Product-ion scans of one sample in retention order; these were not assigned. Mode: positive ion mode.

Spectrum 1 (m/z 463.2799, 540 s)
pic 141.967 / 51
pic 145.098 / 57
pic 177.165 / 63
pic 241.199 / 55
pic 269.048 / 50
pic 281.970 / 43
pic 322.201 / 57
pic 327.215 / 59
pic 379.987 / 55
pic 395.039 / 56
pic 395.220 / 60
pic 414.152 / 56
pic 436.932 / 54
pic 463.285 / 100

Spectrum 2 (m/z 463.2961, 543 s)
pic 137.061 / 98
pic 178.127 / 76
pic 202.127 / 81
pic 226.954 / 89
pic 227.109 / 93
pic 232.883 / 89
pic 242.280 / 96
pic 288.930 / 81
pic 291.177 / 78
pic 291.232 / 100
pic 295.236 / 81
pic 381.198 / 85
pic 417.130 / 70
pic 427.218 / 72

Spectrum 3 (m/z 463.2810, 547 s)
pic 329.100 / 88
pic 349.871 / 78
pic 376.152 / 70
pic 392.795 / 78
pic 441.808 / 84
pic 460.317 / 94
pic 460.778 / 100
pic 461.283 / 82

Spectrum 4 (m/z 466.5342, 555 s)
pic 161.142 / 3
pic 218.916 / 2
pic 243.970 / 3
pic 263.198 / 2
pic 297.162 / 3
pic 327.654 / 3
pic 332.924 / 3
pic 338.661 / 3
pic 341.046 / 2
pic 385.227 / 2
pic 463.268 / 5
pic 463.310 / 2
pic 464.308 / 5
pic 466.534 / 100

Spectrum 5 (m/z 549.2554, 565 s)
pic 193.122 / 4
pic 248.900 / 5
pic 268.294 / 4
pic 482.273 / 4
pic 483.082 / 4
pic 492.572 / 5
pic 503.225 / 4
pic 509.989 / 5
pic 514.701 / 4
pic 525.677 / 6
pic 534.520 / 4
pic 547.354 / 3
pic 547.393 / 4
pic 549.257 / 100

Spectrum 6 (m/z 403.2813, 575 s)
pic 133.099 / 7
pic 158.964 / 6
pic 162.019 / 5
pic 200.955 / 6
pic 265.959 / 6
pic 280.825 / 6
pic 284.264 / 7
pic 287.150 / 7
pic 312.297 / 7
pic 344.099 / 7
pic 400.267 / 5
pic 401.325 / 6
pic 401.381 / 5
pic 403.280 / 100

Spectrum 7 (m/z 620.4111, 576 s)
pic 203.071 / 7
pic 221.153 / 7
pic 295.075 / 8
pic 335.215 / 7
pic 390.180 / 7
pic 404.913 / 7
pic 415.177 / 7
pic 446.308 / 9
pic 462.972 / 6
pic 529.370 / 8
pic 602.455 / 8
pic 609.432 / 6
pic 617.877 / 6
pic 620.409 / 100

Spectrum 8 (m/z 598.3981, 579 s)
pic 226.949 / 16
pic 362.934 / 13
pic 421.176 / 7
pic 430.912 / 8
pic 498.899 / 8
pic 526.836 / 9
pic 529.370 / 8
pic 589.305 / 9
pic 595.380 / 28
pic 595.914 / 9
pic 596.273 / 7
pic 596.330 / 7
pic 596.396 / 11
pic 598.395 / 100

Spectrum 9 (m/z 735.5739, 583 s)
pic 184.884 / 8
pic 226.955 / 15
pic 227.962 / 10
pic 271.738 / 9
pic 336.927 / 11
pic 379.280 / 100
pic 380.285 / 31
pic 430.911 / 9
pic 465.301 / 9
pic 494.572 / 9
pic 522.351 / 9
pic 599.388 / 10
pic 627.423 / 10
pic 636.915 / 11

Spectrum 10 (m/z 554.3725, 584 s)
pic 107.005 / 8
pic 254.143 / 9
pic 282.110 / 10
pic 325.769 / 9
pic 342.197 / 8
pic 407.858 / 10
pic 465.240 / 8
pic 486.271 / 7
pic 544.380 / 8
pic 551.359 / 16
pic 551.641 / 10
pic 551.823 / 8
pic 552.357 / 11
pic 554.371 / 100

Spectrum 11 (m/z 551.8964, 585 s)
pic 129.990 / 60
pic 132.045 / 51
pic 133.085 / 53
pic 144.076 / 60
pic 341.196 / 52
pic 417.236 / 100
pic 482.793 / 54
pic 483.178 / 49
pic 519.349 / 55
pic 527.677 / 62
pic 528.501 / 60
pic 543.377 / 98
pic 543.865 / 64
pic 549.351 / 69

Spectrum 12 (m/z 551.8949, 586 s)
pic 133.085 / 74
pic 166.085 / 90
pic 314.245 / 66
pic 343.357 / 71
pic 383.237 / 100
pic 414.006 / 81
pic 437.780 / 67
pic 450.501 / 72
pic 484.298 / 76
pic 486.815 / 83
pic 511.117 / 71
pic 527.983 / 74
pic 539.325 / 79
pic 543.539 / 93

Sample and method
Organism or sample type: Cyanobacteria
MS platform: maXis
Preparation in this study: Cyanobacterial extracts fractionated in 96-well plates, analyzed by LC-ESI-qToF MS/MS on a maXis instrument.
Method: LC-ESI-qToF MS/MS, maXis
Study: Cyanobacteria
